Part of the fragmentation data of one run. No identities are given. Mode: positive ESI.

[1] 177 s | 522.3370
mz,intensity
522.3398,6
520.3323,100
505.3130,8
504.3111,30
503.3057,100
459.2847,6
265.1621,6
177.1130,24
133.0853,45
89.0587,31

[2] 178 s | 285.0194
mz,intensity
285.0174,58
219.0381,6
207.0465,5
183.1148,5
177.1272,5
156.0101,100
145.1089,7
108.0445,21
92.0507,10
83.0867,6

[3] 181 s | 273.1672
mz,intensity
273.1648,100
271.1417,9
212.0125,16
210.8984,9
189.0006,10
172.0733,9
138.1273,10
133.0850,9
125.0575,9
89.0577,11

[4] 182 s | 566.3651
mz,intensity
564.3588,100
549.3379,7
548.3309,19
547.3326,73
309.1803,5
265.1664,6
221.1396,5
177.1119,17
133.0855,41
89.0583,30

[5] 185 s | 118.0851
mz,intensity
118.0861,100
118.0643,23
117.0699,11

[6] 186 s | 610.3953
mz,intensity
610.3893,10
608.3850,100
593.3562,5
592.3624,12
591.3549,47
547.3351,5
177.1103,17
133.0845,30
89.0592,21

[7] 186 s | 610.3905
mz,intensity
610.3969,6
608.3817,100
608.3212,6
593.3760,7
592.3572,12
591.3609,59
591.2919,6
177.1099,15
133.0852,46
89.0590,27

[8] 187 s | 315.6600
mz,intensity
277.1002,88
233.0759,69
207.0544,71
175.0940,88
174.0705,65
168.9809,65
166.0861,63
120.0468,63
95.0879,71
89.0578,100

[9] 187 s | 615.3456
mz,intensity
615.3397,11
613.3406,100

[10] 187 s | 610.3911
mz,intensity
608.3861,100
592.3529,13
591.3608,60
591.2230,7
265.1678,10
177.1102,16
134.0895,8
133.0864,47
89.0584,30
87.0418,8

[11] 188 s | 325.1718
mz,intensity
306.1032,5
297.0798,6
215.1290,5
184.0852,5
183.0889,12
182.0804,100
165.0706,15
164.0709,89
151.0735,4
136.0772,41

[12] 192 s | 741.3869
mz,intensity
741.3867,100
692.9366,7
654.6895,6
561.1130,8
507.1071,6
453.1495,7
366.1026,6
359.1073,7
313.0610,6
141.0916,8

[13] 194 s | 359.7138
mz,intensity
262.0835,49
232.1231,49
218.1039,54
212.1260,58
188.1068,79
177.1097,52
166.0917,91
144.0764,100
117.0947,61
89.0589,66

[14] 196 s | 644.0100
mz,intensity
644.0120,100
641.0101,30
602.0247,20
513.3324,9
503.2468,10
439.1067,10
231.0727,16
223.0646,10
166.0798,11
125.0593,10

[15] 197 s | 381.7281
mz,intensity
373.2113,46
362.2218,48
276.1530,25
232.1300,57
210.1162,45
188.1017,47
166.0874,50
144.0752,46
133.0841,100
89.0584,63

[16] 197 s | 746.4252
mz,intensity
746.4231,100
744.3959,10
743.3988,4
487.2949,4
445.0706,4
426.2195,7
417.1030,4
401.1948,5
364.0496,4
305.1228,4

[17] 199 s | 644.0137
mz,intensity
644.0126,100
641.3478,15
641.0018,41
602.0260,15
573.1157,11
529.1453,10
483.2454,10
385.2350,10
325.1531,11
291.0730,10

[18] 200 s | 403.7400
mz,intensity
384.2336,17
232.1325,20
221.1432,19
210.1172,59
188.1036,63
177.1134,29
166.0903,65
144.0766,37
133.0849,81
89.0591,100

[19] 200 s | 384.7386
mz,intensity
221.1405,20
199.1242,28
177.1115,33
155.0983,20
146.0981,8
133.0856,100
124.0807,13
111.0721,8
89.0584,75
80.0530,14

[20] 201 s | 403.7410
mz,intensity
395.7209,25
395.2292,100
384.2423,18
240.1093,22
210.1191,26
188.1023,29
177.1113,29
166.0866,36
133.0853,61
89.0583,39

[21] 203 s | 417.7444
mz,intensity
417.7391,24
261.1272,18
210.1178,38
188.1067,46
178.1188,18
177.1112,29
166.0904,62
144.0751,33
133.0834,68
89.0590,100

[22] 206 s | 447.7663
mz,intensity
439.7535,37
439.2553,100
436.7786,46
254.1429,49
232.1302,36
221.1372,27
177.1128,36
133.0857,91
89.0587,83
80.0543,30

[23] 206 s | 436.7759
mz,intensity
265.1668,32
221.1368,21
188.1010,28
177.1095,41
166.0881,46
155.0982,20
133.0867,100
124.0777,22
102.0704,21
89.0586,81

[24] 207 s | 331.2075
mz,intensity
331.2068,100
329.1947,12
329.1474,4
315.6729,2
306.9965,2
247.9834,3
183.0102,2
148.1204,2
140.9577,2
81.0668,2

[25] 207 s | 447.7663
mz,intensity
439.2460,80
428.7310,40
395.2271,37
210.1160,53
193.0484,55
188.1086,39
177.1086,74
151.0700,35
133.0840,68
89.0594,100

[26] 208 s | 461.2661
mz,intensity
459.2878,15
221.1393,14
210.1154,42
199.1276,35
188.1006,15
177.1159,18
166.0861,19
133.0851,100
102.0664,23
89.0578,73

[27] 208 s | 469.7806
mz,intensity
462.2777,39
461.2642,62
439.7644,33
261.1333,37
254.1459,62
210.1168,45
188.0967,76
166.0894,52
133.0861,100
89.0583,42

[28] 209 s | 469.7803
mz,intensity
461.2713,48
276.1520,50
254.1432,48
232.1299,44
188.1044,53
177.1098,79
166.0882,49
144.0787,31
133.0830,37
89.0589,100

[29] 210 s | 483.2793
mz,intensity
265.1655,25
232.1290,39
221.1381,39
188.1042,50
177.1119,40
166.0896,40
155.0990,45
144.0766,40
133.0854,82
89.0600,100

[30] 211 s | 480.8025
mz,intensity
479.2481,92
353.2172,29
210.1180,31
199.1311,19
177.1111,26
166.0919,25
144.0796,32
133.0847,100
124.0830,26
89.0581,75

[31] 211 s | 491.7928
mz,intensity
483.7773,51
483.2836,50
480.7919,33
309.1930,35
221.1394,34
210.1200,35
188.1071,45
144.0809,42
133.0837,100
89.0612,30

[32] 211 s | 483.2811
mz,intensity
481.2644,22
243.1495,14
232.1293,34
221.1413,29
188.1027,43
177.1093,39
166.0898,20
144.0788,14
133.0848,94
89.0591,100

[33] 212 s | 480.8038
mz,intensity
479.2531,38
450.2676,26
349.1887,15
243.1509,22
221.1364,21
199.1236,15
177.1031,14
146.0974,24
133.0847,53
89.0586,100

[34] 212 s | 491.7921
mz,intensity
483.7878,17
472.2737,13
221.1409,17
193.0459,13
188.1058,13
177.1110,66
166.0921,15
133.0847,100
124.0798,16
89.0584,40

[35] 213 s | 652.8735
mz,intensity
644.3705,100
616.4613,55
592.3259,55
523.3104,57
327.2038,62
177.1113,90
155.1006,64
133.0854,96
91.0751,60
89.0593,95

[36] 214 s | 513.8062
mz,intensity
505.2953,94
494.2960,52
276.1560,70
254.1415,48
232.1307,63
188.1016,79
177.1100,97
166.0902,50
133.0837,52
89.0583,100

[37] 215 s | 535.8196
mz,intensity
527.8023,25
527.3063,58
524.8358,26
320.1853,30
188.1025,34
178.1070,24
177.1129,45
166.0854,21
133.0860,61
89.0583,100

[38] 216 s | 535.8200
mz,intensity
535.8177,100
527.8173,79
527.3058,86
298.6717,42
254.1416,36
210.1144,46
177.1119,55
166.0909,45
133.0842,85
89.0584,73

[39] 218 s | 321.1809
mz,intensity
321.1779,55
304.1766,26
303.1689,89
293.1856,35
275.1754,35
196.0953,40
178.0882,37
168.1012,100
150.0914,54
136.0767,29

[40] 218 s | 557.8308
mz,intensity
557.8315,100
549.8249,53
549.3204,58
546.8385,43
320.1862,23
232.1294,33
210.1211,22
177.1067,23
133.0842,100
89.0588,80

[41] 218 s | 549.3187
mz,intensity
276.1545,15
265.1614,21
221.1379,23
199.1250,22
188.1027,21
177.1117,23
166.0909,18
144.0763,17
133.0848,67
89.0592,100

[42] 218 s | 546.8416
mz,intensity
545.2815,42
276.1530,17
243.1547,40
221.1345,26
210.1145,31
199.1236,26
188.1042,23
177.1124,37
133.0856,100
89.0567,50

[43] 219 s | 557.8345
mz,intensity
557.8353,42
549.8184,38
232.1278,32
199.1273,29
177.1115,95
146.0933,24
144.0775,42
133.0834,66
124.0783,27
89.0584,100

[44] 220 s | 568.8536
mz,intensity
567.3033,46
561.3458,12
265.1623,17
254.1490,25
243.1531,22
177.1119,28
166.0896,19
133.0837,72
131.0695,15
89.0591,100

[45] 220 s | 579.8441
mz,intensity
579.8422,100
571.8346,52
571.3325,78
569.3608,48
568.8442,31
221.1375,43
210.1193,39
177.1090,47
133.0838,97
89.0614,57

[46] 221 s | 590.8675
mz,intensity
590.8617,22
589.3110,52
254.1457,25
221.1351,39
199.1232,22
177.1091,75
166.0866,23
133.0855,100
89.0588,86
87.0413,30

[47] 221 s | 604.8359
mz,intensity
604.8406,100
602.8605,13
602.3601,10
601.8518,37
601.3345,10
593.3513,27
232.1292,18
177.1099,19
133.0854,24
89.0586,27

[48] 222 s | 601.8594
mz,intensity
600.3087,26
593.3395,48
265.1598,25
254.1435,31
243.1483,30
221.1370,21
177.1113,58
133.0856,100
89.0581,64
87.0433,20

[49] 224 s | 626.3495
mz,intensity
626.3513,13
624.3793,5
624.0309,21
623.0305,100
622.0317,5
541.0113,6
540.0098,4
478.9917,5
177.1132,5

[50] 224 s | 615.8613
mz,intensity
612.3491,17
393.9676,19
248.9163,16
244.9233,18
243.9405,23
227.9251,27
221.1381,33
177.1134,21
133.0832,62
89.0592,100

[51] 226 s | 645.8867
mz,intensity
645.8891,100
643.9995,94
643.9026,41
643.4203,29
637.3798,29
221.1350,25
199.1296,28
177.1103,33
133.0850,57
89.0585,79

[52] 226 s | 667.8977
mz,intensity
667.8970,100
666.3454,15
665.9235,29
665.4217,21
659.8857,15
659.3943,35
656.9285,20
193.0518,13
177.1157,17
89.0584,23

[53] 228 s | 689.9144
mz,intensity
682.6957,45
679.4250,56
678.9128,76
620.9258,52
480.8002,39
434.2239,41
406.1827,51
177.1144,48
144.0784,98
133.0859,100

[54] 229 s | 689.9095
mz,intensity
689.9092,100
681.4218,27
622.0339,23
353.2067,23
221.1376,43
199.1111,30
177.1119,45
146.0895,21
133.0855,37
89.0583,51

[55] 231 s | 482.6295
mz,intensity
462.2599,14
243.1452,14
199.1262,17
188.1010,11
177.1138,32
152.0551,13
133.0856,100
124.0820,12
102.0696,25
89.0603,50

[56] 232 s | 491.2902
mz,intensity
414.3409,22
221.1384,38
177.1101,63
166.0870,20
155.0982,25
133.0842,92
124.0819,24
102.0650,22
89.0581,100
87.0414,32

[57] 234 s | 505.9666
mz,intensity
221.1405,29
199.1275,15
188.0984,23
177.1111,47
168.1102,31
155.1010,27
133.0846,100
124.0786,39
111.0729,16
89.0586,76

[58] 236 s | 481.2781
mz,intensity
481.2837,100
465.2878,9
464.2828,26
463.2686,48
427.2486,17
301.1816,10
285.1445,9
273.1814,9
231.1444,9
99.0452,9

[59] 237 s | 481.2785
mz,intensity
481.2790,100
464.2688,11
463.2635,47
460.1578,8
428.2502,8
427.2533,10
421.2586,11
347.2259,8
325.1815,9
99.0427,8

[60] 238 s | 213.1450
mz,intensity
213.1455,100
195.1261,8
185.0184,5
183.0171,8
175.9212,9
139.9877,8
125.0903,7
90.9055,7
78.9652,10

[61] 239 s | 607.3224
mz,intensity
607.3240,100
604.3744,12
555.2421,22
477.3080,12
387.1944,13
303.1341,45
287.1385,13
257.1273,18
180.1013,56
124.0806,12

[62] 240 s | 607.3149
mz,intensity
607.3193,100
605.2512,12
358.1780,14
319.1028,10
317.1553,11
210.1183,10
201.1185,16
180.0990,17
173.1351,10
171.0970,9

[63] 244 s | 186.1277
mz,intensity
186.1298,37
181.1247,61
163.9374,14
163.1142,100
145.1048,41
144.0309,7
129.0685,7
127.0925,13
107.0549,8
77.0050,19

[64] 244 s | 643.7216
mz,intensity
642.0466,52
641.0104,64
614.0602,52
602.0093,62
287.1694,55
217.0744,50
212.1549,58
191.0194,50
166.0222,50
133.0867,100

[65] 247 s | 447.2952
mz,intensity
447.2943,100
429.3207,9
428.3143,22
413.4806,12
384.2679,9
360.1682,11
295.2068,12
155.0802,13
143.0909,12
120.0820,10

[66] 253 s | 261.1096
mz,intensity
261.1112,100
241.1120,7
239.0859,12
230.0246,12
223.1110,10
216.0918,19
179.9591,10
179.0132,11
154.9403,10
125.0897,7

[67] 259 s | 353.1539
mz,intensity
353.1587,100
313.8844,10
307.0491,10
294.1359,9
294.0794,15
293.1301,26
287.9203,11
172.1440,12
125.0756,10
93.0672,10

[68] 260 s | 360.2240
mz,intensity
342.2114,31
341.2108,64
267.1707,70
219.1444,22
207.1378,38
174.0981,26
173.0933,75
147.0795,78
133.0994,56
121.0646,100

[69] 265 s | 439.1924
mz,intensity
439.1969,100
437.1808,15
403.1796,17
381.2032,12
380.1755,15
379.1777,10
319.1546,11
309.1714,10
259.1347,14
115.0539,10

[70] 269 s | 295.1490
mz,intensity
295.1508,100
293.1695,17
291.0211,13
256.9438,9
250.9409,11
235.1366,16
234.2217,14
215.1288,11
201.0022,11
153.1263,10

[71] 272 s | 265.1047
mz,intensity
265.1035,100
228.9298,8
220.1010,5
193.0785,7
187.0908,5
165.0331,6
130.0725,9

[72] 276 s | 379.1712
mz,intensity
379.1768,100
377.2362,10
377.1848,6
326.2179,7
319.1519,16
295.9724,6
175.0111,8
169.1205,13
137.0960,6
135.0790,9

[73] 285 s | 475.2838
mz,intensity
475.2862,100
473.2294,8
457.2759,10
429.2825,8
426.8379,16
344.7948,9
271.0729,10
270.9881,10
161.0912,10
89.0607,11

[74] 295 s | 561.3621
mz,intensity
561.3648,100
480.5605,12
444.2953,15
349.2434,11
332.9471,12
324.0694,13
281.9815,12
201.1665,11
173.0784,11
133.0851,10

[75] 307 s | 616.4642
mz,intensity
540.0056,85
477.9892,57
455.9939,49
413.9745,54
393.9692,67
331.9551,100
289.9436,65
246.9211,43
245.9346,89
243.9393,90

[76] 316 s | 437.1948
mz,intensity
437.1943,100
432.1334,12
431.1383,8
430.1359,9
416.1857,9
412.1332,8
399.2685,8
391.1415,14
256.0198,7
178.9798,7

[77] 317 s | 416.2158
mz,intensity
416.2108,9
414.1677,9
409.1516,9
379.1832,8
357.1454,17
206.0627,9
135.0784,13
120.0871,22
119.0845,100
91.0567,9

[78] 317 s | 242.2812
mz,intensity
242.2840,100
202.1834,9
179.0256,5
174.1829,8
167.0516,8
163.1483,10
155.1038,4
107.0858,5
81.0679,4

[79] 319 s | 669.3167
mz,intensity
571.3726,7
376.1740,7
375.1545,7
358.1542,12
357.1468,100
337.1697,9
321.1451,11
294.8491,8
149.0357,7
98.9845,7

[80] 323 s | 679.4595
mz,intensity
679.4575,100
677.2897,4
676.5117,2
640.1016,2
597.3212,2
349.1826,2
343.1932,2
331.2090,2
266.9313,2
89.0590,4

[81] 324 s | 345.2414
mz,intensity
345.2450,100
343.2224,10
334.8530,5
325.1142,7
302.0441,7
149.1374,6
135.1186,5
109.0645,7
107.0797,6
97.0627,20

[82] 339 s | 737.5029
mz,intensity
737.4993,100
735.5224,2
734.5626,3
734.3676,3
706.3122,2
681.2849,2
679.2880,2
657.3083,3
529.4007,2
323.0249,2

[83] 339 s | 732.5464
mz,intensity
732.5533,100
729.3204,22
715.5174,36
713.3918,23
609.2814,29
479.2188,24
371.1729,34
344.2540,35
251.1888,27
117.0919,47

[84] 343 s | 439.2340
mz,intensity
437.2472,100
436.5148,34
393.1334,34
379.2235,76
377.2306,92
371.1620,43
341.2505,35
227.0528,36
177.1600,58
135.1202,69

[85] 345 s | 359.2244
mz,intensity
359.2222,17
357.2601,100
243.1671,11
237.1884,11
177.1656,37
177.1442,13
135.1148,9
129.0684,11
124.0804,9
121.0483,8

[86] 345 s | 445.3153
mz,intensity
445.3139,100
442.1986,11
437.1896,11
419.1795,31
401.1736,19
133.0651,11
131.0302,11
119.0843,15
118.0873,12
107.0856,10

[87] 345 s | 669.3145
mz,intensity
669.3102,100
667.3329,77
667.2822,25
609.2858,18
607.3061,40
549.2715,19
547.2872,17
341.2126,17
327.2059,19
287.2023,22

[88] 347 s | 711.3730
mz,intensity
709.4772,13
703.7818,15
702.3946,13
387.1901,16
386.1760,20
385.1764,49
372.1623,19
371.1619,100
351.2031,12
124.0717,13

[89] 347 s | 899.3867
mz,intensity
899.3945,100
897.4083,58
840.3710,13
839.3591,15
779.3467,12
607.2263,10
537.2737,14
258.1050,11
221.1322,16
83.0863,11

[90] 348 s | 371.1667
mz,intensity
371.1613,100
360.3837,6
346.2095,29
328.1891,5
327.1997,7
267.2079,5
265.2172,6
173.1418,6
149.1270,6
109.1005,7

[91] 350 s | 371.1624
mz,intensity
371.1632,100
369.0751,6
346.2093,11
335.2683,7
329.2496,8
328.1909,7
229.0014,6
173.0990,8
155.1409,6
96.0930,9

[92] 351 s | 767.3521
mz,intensity
767.3499,100
728.6561,11
707.3301,29
647.2902,11
614.3394,19
467.2487,17
212.1328,17
129.0724,28
108.0886,11
107.0840,11

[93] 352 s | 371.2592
mz,intensity
371.2542,100
361.7621,12
355.4222,12
353.2490,16
235.1694,21
149.0968,17
147.0790,18
141.8772,15
133.1022,18
127.0735,15

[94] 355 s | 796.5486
mz,intensity
796.5499,100
793.5463,5
792.5561,10
704.8823,7
433.2259,5
419.1816,6
385.1830,5
371.1805,6
287.1760,5
89.0586,5

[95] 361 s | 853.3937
mz,intensity
611.3820,57
583.2366,70
566.2124,57
553.2872,100
493.2646,51
431.2283,49
385.1855,77
351.2297,55
185.1370,62
184.1174,55

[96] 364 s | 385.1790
mz,intensity
385.1780,100
360.2286,7
343.2099,4
302.1714,5
147.1140,3
143.0287,5
118.0726,4
93.0688,3
91.0543,3
85.0999,3

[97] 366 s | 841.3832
mz,intensity
841.3898,100
839.3998,40
782.3750,10
781.3563,16
779.3878,13
721.3361,9
386.1857,9
339.2296,14
279.2073,12
197.1286,9

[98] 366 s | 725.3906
mz,intensity
723.4717,7
722.4926,9
721.4793,6
717.1216,7
403.1849,11
387.1763,7
386.1782,21
385.1767,100
289.1854,9
89.0604,8

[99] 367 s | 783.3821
mz,intensity
783.3766,100
781.3895,52
780.3828,24
779.3787,18
723.3745,20
723.3364,15
722.3784,20
721.3887,17
663.3401,20
543.2895,24

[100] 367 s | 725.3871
mz,intensity
725.3839,10
722.4819,9
714.2788,8
667.3133,7
403.1880,14
387.1736,6
386.1783,12
385.1797,100
363.2461,7
229.1571,6

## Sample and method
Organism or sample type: Homo sapiens
Instrument: maXis impact HD
Method: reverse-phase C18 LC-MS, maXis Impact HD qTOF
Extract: 90% ethanol-water
Material: stool (fecal swab)
Project: American Gut Phase 1 - Metabolomics
Repository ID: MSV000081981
